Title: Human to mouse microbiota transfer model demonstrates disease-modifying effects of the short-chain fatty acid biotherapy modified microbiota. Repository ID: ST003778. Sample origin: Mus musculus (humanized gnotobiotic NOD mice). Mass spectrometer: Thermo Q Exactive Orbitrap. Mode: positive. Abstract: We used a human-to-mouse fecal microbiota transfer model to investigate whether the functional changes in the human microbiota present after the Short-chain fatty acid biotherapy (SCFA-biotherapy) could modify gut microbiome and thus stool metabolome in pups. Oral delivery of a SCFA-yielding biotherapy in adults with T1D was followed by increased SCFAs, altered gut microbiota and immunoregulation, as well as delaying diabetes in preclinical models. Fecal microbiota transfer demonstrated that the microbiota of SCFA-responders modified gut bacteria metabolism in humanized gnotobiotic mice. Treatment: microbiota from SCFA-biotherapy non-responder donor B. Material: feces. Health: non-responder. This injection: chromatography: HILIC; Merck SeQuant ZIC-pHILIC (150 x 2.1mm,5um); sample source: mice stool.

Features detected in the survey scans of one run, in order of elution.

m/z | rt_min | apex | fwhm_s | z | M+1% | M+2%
319.1660 | 4.98 | 1.4e6 | 16 | - | - | -
456.2832 | 4.98 | 1.3e6 | 5 | - | - | -
488.2352 | 4.98 | 1.2e6 | 7 | - | - | -
635.3405 | 4.98 | 1.2e6 | 5 | - | - | -
672.3814 | 4.98 | 1.2e6 | 6 | - | - | -
427.2085 | 4.98 | 1.1e6 | 7 | - | - | -
728.4209 | 4.98 | 1.1e6 | 5 | - | - | -
439.2568 | 4.98 | 1.1e6 | 9 | - | - | -
441.2270 | 4.98 | 1.0e6 | 9 | - | - | -
541.2667 | 4.99 | 4.8e6 | 8 | - | - | -
347.2435 | 4.99 | 3.1e6 | 8 | - | - | -
587.3326 | 4.99 | 3.0e6 | 7 | - | - | -
484.3035 | 4.99 | 2.6e6 | 5 | - | - | -
327.2175 | 4.99 | 2.6e6 | 10 | - | - | -
292.2127 | 4.99 | 2.6e6 | 8 | - | - | -
393.2268 | 4.99 | 2.4e6 | 14 | - | - | -
342.2040 | 4.99 | 2.3e6 | 10 | - | - | -
336.1932 | 4.99 | 2.2e6 | 8 | - | - | -
545.2921 | 4.99 | 2.1e6 | 7 | - | - | -
326.1732 | 4.99 | 2.0e6 | 18 | - | - | -
496.3046 | 4.99 | 1.8e6 | 5 | - | - | -
227.1283 | 4.99 | 1.8e6 | 25 | - | - | -
585.2923 | 4.99 | 1.7e6 | 4 | 1 | 55 | -
378.2485 | 4.99 | 1.7e6 | 11 | - | - | -
534.2941 | 4.99 | 1.6e6 | 7 | - | - | -
524.2608 | 4.99 | 1.6e6 | 8 | - | - | -
333.1571 | 4.99 | 1.5e6 | 7 | - | - | -
338.1731 | 4.99 | 1.4e6 | 6 | - | - | -
458.2748 | 4.99 | 1.4e6 | 5 | - | - | -
364.1875 | 4.99 | 1.4e6 | 17 | - | - | -
578.2807 | 4.99 | 1.4e6 | 12 | - | - | -
345.2284 | 4.99 | 1.4e6 | 11 | - | - | -
343.2111 | 4.99 | 1.3e6 | 14 | - | - | -
398.2298 | 4.99 | 1.2e6 | 9 | - | - | -
369.2267 | 4.99 | 1.1e6 | 49 | - | - | -
305.1502 | 4.99 | 1.1e6 | 36 | - | - | -
307.1664 | 4.99 | 1.1e6 | 55 | - | - | -
471.2249 | 4.99 | 1.1e6 | 7 | - | - | -
263.1414 | 5.01 | 4.1e6 | 22 | - | - | -
332.2186 | 5.01 | 3.4e6 | 11 | - | - | -
425.2383 | 5.01 | 3.1e6 | 7 | - | - | -
364.2702 | 5.01 | 3.0e6 | 5 | - | - | -
605.3412 | 5.01 | 2.3e6 | 7 | - | - | -
433.2678 | 5.01 | 2.2e6 | 7 | - | - | -
245.1388 | 5.01 | 1.6e6 | 11 | - | - | -
522.2477 | 5.01 | 1.5e6 | 8 | - | - | -
360.2370 | 5.01 | 1.5e6 | 15 | - | - | -
373.1988 | 5.01 | 1.4e6 | 26 | - | - | -
325.2012 | 5.01 | 1.4e6 | 10 | - | - | -
393.1677 | 5.01 | 1.3e6 | 9 | - | - | -
835.8945 | 5.01 | 1.3e6 | 8 | 2 | 83 | -
289.1780 | 5.01 | 1.2e6 | 20 | - | - | -
307.1907 | 5.01 | 1.2e6 | 16 | - | - | -
468.2547 | 5.01 | 1.2e6 | 5 | - | - | -
298.1475 | 5.01 | 1.2e6 | 25 | - | - | -
354.2031 | 5.01 | 1.2e6 | 15 | - | - | -
403.2549 | 5.01 | 1.2e6 | 11 | - | - | -
388.1877 | 5.01 | 1.0e6 | 9 | - | - | -
332.1824 | 5.02 | 4.9e6 | 11 | 1 | 16 | 41
362.2182 | 5.02 | 4.7e6 | 13 | - | - | -
415.2202 | 5.02 | 3.1e6 | 14 | 1 | 29 | -
467.2509 | 5.02 | 2.4e6 | 14 | - | - | -
232.1743 | 5.02 | 2.0e6 | 20 | - | - | -
452.2392 | 5.02 | 1.8e6 | 8 | - | - | -
213.1242 | 5.02 | 1.6e6 | 14 | - | - | -
271.1663 | 5.02 | 1.4e6 | 19 | - | - | -
488.2644 | 5.02 | 1.4e6 | 20 | - | - | -
1014.5107 | 5.02 | 1.1e6 | 5 | - | - | -
409.1975 | 5.02 | 1.1e6 | 12 | - | - | -
266.1590 | 5.02 | 1.0e6 | 19 | - | - | -
392.2107 | 5.05 | 3.1e6 | 17 | - | - | -
344.1831 | 5.05 | 2.3e6 | 13 | - | - | -
319.1410 | 5.05 | 1.7e6 | 17 | - | - | -
336.1642 | 5.05 | 1.6e6 | 17 | - | - | -
444.2133 | 5.05 | 1.6e6 | 22 | - | - | -
299.1612 | 5.05 | 1.1e6 | 18 | - | - | -
302.2085 | 5.07 | 3.8e6 | 12 | - | - | -
479.2146 | 5.07 | 3.2e6 | 22 | - | - | -
389.2027 | 5.07 | 2.0e6 | 11 | - | - | -
518.2617 | 5.07 | 1.4e6 | 21 | - | - | -
378.1746 | 5.07 | 1.1e6 | 15 | - | - | -
453.2366 | 5.07 | 1.1e6 | 14 | - | - | -
318.1824 | 5.07 | 1.1e6 | 21 | - | - | -
380.2646 | 5.07 | 1.0e6 | 8 | - | - | -
359.2292 | 5.08 | 4.6e6 | 15 | - | - | -
426.1968 | 5.08 | 2.4e6 | 21 | - | - | -
275.1611 | 5.08 | 1.1e6 | 24 | - | - | -
362.1943 | 5.08 | 1.1e6 | 18 | - | - | -
356.1886 | 5.08 | 1.0e6 | 35 | - | - | -
371.2993 | 5.08 | 1.0e6 | 20 | - | - | -
358.1984 | 5.10 | 3.2e6 | 22 | 1 | 21 | -
395.1811 | 5.10 | 2.4e6 | 15 | - | - | -
340.1876 | 5.10 | 1.4e6 | 24 | - | - | -
375.1897 | 5.10 | 1.3e6 | 22 | - | - | -
405.1685 | 5.10 | 1.1e6 | 23 | - | - | -
269.1504 | 5.13 | 1.9e6 | 19 | - | - | -
448.2258 | 5.13 | 1.7e6 | 14 | - | - | -
397.2084 | 5.13 | 1.4e6 | 15 | - | - | -
395.3004 | 5.13 | 1.2e6 | 25 | - | - | -
414.1558 | 5.13 | 1.1e6 | 4 | - | - | -
318.2029 | 5.14 | 1.7e6 | 16 | - | - | -
369.1654 | 5.16 | 2.1e6 | 13 | - | - | -
244.2019 | 5.16 | 1.6e6 | 21 | - | - | -
320.1626 | 5.16 | 1.5e6 | 15 | - | - | -
358.3032 | 5.16 | 1.2e6 | 9 | - | - | -
376.1393 | 5.16 | 1.2e6 | 23 | - | - | -
480.2168 | 5.16 | 1.0e6 | 12 | - | - | -
257.1501 | 5.17 | 2.4e6 | 22 | - | - | -
329.1145 | 5.17 | 1.3e6 | 35 | - | - | -
406.1500 | 5.17 | 1.1e6 | 17 | - | - | -
329.1713 | 5.17 | 1.0e6 | 22 | - | - | -
288.1931 | 5.19 | 2.1e6 | 20 | - | - | -
293.1502 | 5.19 | 1.4e6 | 36 | - | - | -
394.1971 | 5.19 | 1.3e6 | 34 | - | - | -
421.2101 | 5.19 | 1.3e6 | 15 | - | - | -
329.1510 | 5.19 | 1.1e6 | 25 | - | - | -
350.1549 | 5.20 | 5.1e6 | 19 | - | - | -
279.1347 | 5.20 | 4.5e6 | 31 | - | - | -
506.2798 | 5.20 | 3.8e6 | 21 | - | - | -
318.1669 | 5.20 | 2.7e6 | 18 | - | - | -
335.1611 | 5.20 | 2.3e6 | 27 | - | - | -
222.1129 | 5.20 | 2.0e6 | 29 | - | - | -
339.1556 | 5.20 | 1.8e6 | 28 | - | - | -
365.1713 | 5.20 | 1.6e6 | 47 | - | - | -
283.1288 | 5.20 | 1.3e6 | 25 | - | - | -
314.1723 | 5.20 | 1.2e6 | 12 | - | - | -
300.1575 | 5.20 | 1.2e6 | 40 | - | - | -
273.1237 | 5.20 | 1.2e6 | 19 | - | - | -
232.1548 | 5.20 | 1.1e6 | 19 | - | - | -
450.1762 | 5.22 | 5.2e6 | 28 | 1 | 37 | -
355.1866 | 5.22 | 3.4e6 | 22 | - | - | -
323.1601 | 5.22 | 2.3e6 | 20 | - | - | -
327.1555 | 5.22 | 2.0e6 | 38 | - | - | -
249.1268 | 5.22 | 2.0e6 | 15 | - | - | -
408.3117 | 5.22 | 1.8e6 | 16 | - | - | -
309.1573 | 5.22 | 1.5e6 | 20 | - | - | -
423.1793 | 5.22 | 1.5e6 | 26 | - | - | -
247.1545 | 5.22 | 1.3e6 | 28 | - | - | -
359.1816 | 5.22 | 1.1e6 | 25 | - | - | -
441.2034 | 5.23 | 3.9e6 | 48 | - | - | -
261.1450 | 5.23 | 3.4e6 | 19 | - | - | -
243.1343 | 5.23 | 2.4e6 | 18 | - | - | -
209.1178 | 5.23 | 2.1e6 | 20 | - | - | -
208.0974 | 5.23 | 1.7e6 | 23 | - | - | -
363.1557 | 5.23 | 1.6e6 | 68 | - | - | -
266.1390 | 5.23 | 1.4e6 | 39 | - | - | -
407.1824 | 5.23 | 1.3e6 | 14 | - | - | -
345.1449 | 5.23 | 1.2e6 | 34 | - | - | -
315.1554 | 5.23 | 1.1e6 | 35 | - | - | -
210.1130 | 5.25 | 3.8e6 | 18 | - | - | -
239.1394 | 5.25 | 3.6e6 | 27 | - | - | -
281.1501 | 5.25 | 2.9e6 | 21 | - | - | -
229.1552 | 5.25 | 2.8e6 | 80 | - | - | -
377.1710 | 5.25 | 2.1e6 | 22 | - | - | -
432.1661 | 5.25 | 2.1e6 | 25 | 1 | 37 | -
217.1076 | 5.25 | 1.5e6 | 46 | - | - | -
325.1393 | 5.25 | 1.5e6 | 14 | - | - | -
389.1712 | 5.25 | 1.3e6 | 34 | - | - | -
434.1822 | 5.25 | 1.3e6 | 16 | - | - | -
345.2131 | 5.25 | 1.3e6 | 32 | - | - | -
371.1940 | 5.25 | 1.2e6 | 5 | - | - | -
507.2828 | 5.25 | 1.2e6 | 36 | - | - | -
393.1677 | 5.25 | 1.2e6 | 8 | - | - | -
296.1618 | 5.25 | 1.1e6 | 22 | - | - | -
224.1285 | 5.25 | 1.1e6 | 66 | - | - | -
333.1446 | 5.25 | 1.1e6 | 32 | - | - | -
330.2034 | 5.25 | 1.0e6 | 9 | - | - | -
269.1750 | 5.26 | 3.3e6 | 22 | - | - | -
240.0695 | 5.26 | 3.0e6 | 13 | - | - | -
311.1604 | 5.26 | 2.2e6 | 22 | - | - | -
242.1140 | 5.26 | 2.0e6 | 17 | - | - | -
658.1984 | 5.26 | 2.0e6 | 25 | - | - | -
303.1347 | 5.26 | 1.5e6 | 15 | - | - | -
468.1872 | 5.26 | 1.3e6 | 18 | - | - | -
331.0816 | 5.26 | 1.2e6 | 53 | - | - | -
384.1656 | 5.26 | 1.2e6 | 27 | - | - | -
373.1746 | 5.26 | 1.1e6 | 26 | - | - | -
274.1767 | 5.26 | 1.1e6 | 17 | - | - | -
478.2392 | 5.26 | 1.0e6 | 25 | - | - | -
355.1506 | 5.26 | 1.0e6 | 72 | - | - | -
321.1452 | 5.28 | 2.2e6 | 75 | - | - | -
381.1177 | 5.28 | 1.7e6 | 18 | - | - | -
409.1649 | 5.30 | 2.7e6 | 19 | - | - | -
265.1186 | 5.30 | 2.2e6 | 39 | - | - | -
297.1818 | 5.30 | 2.1e6 | 17 | - | - | -
378.1549 | 5.30 | 1.6e6 | 26 | - | - | -
324.1585 | 5.30 | 1.6e6 | 11 | - | - | -
188.1287 | 5.30 | 1.3e6 | 38 | - | - | -
584.2769 | 5.30 | 1.3e6 | 42 | - | - | -
348.1450 | 5.30 | 1.3e6 | 16 | - | - | -
365.1923 | 5.30 | 1.2e6 | 25 | - | - | -
436.1601 | 5.30 | 1.1e6 | 31 | - | - | -
391.2857 | 5.30 | 1.1e6 | 8 | - | - | -
316.1385 | 5.30 | 1.0e6 | 39 | - | - | -
239.1503 | 5.30 | 1.0e6 | 83 | - | - | -
455.3525 | 5.31 | 5.0e6 | 49 | - | - | -
295.1657 | 5.31 | 4.4e6 | 37 | - | - | -
377.2670 | 5.31 | 3.4e6 | 35 | - | - | -
353.1707 | 5.31 | 2.0e6 | 30 | - | - | -
310.2746 | 5.31 | 1.7e6 | 26 | - | - | -
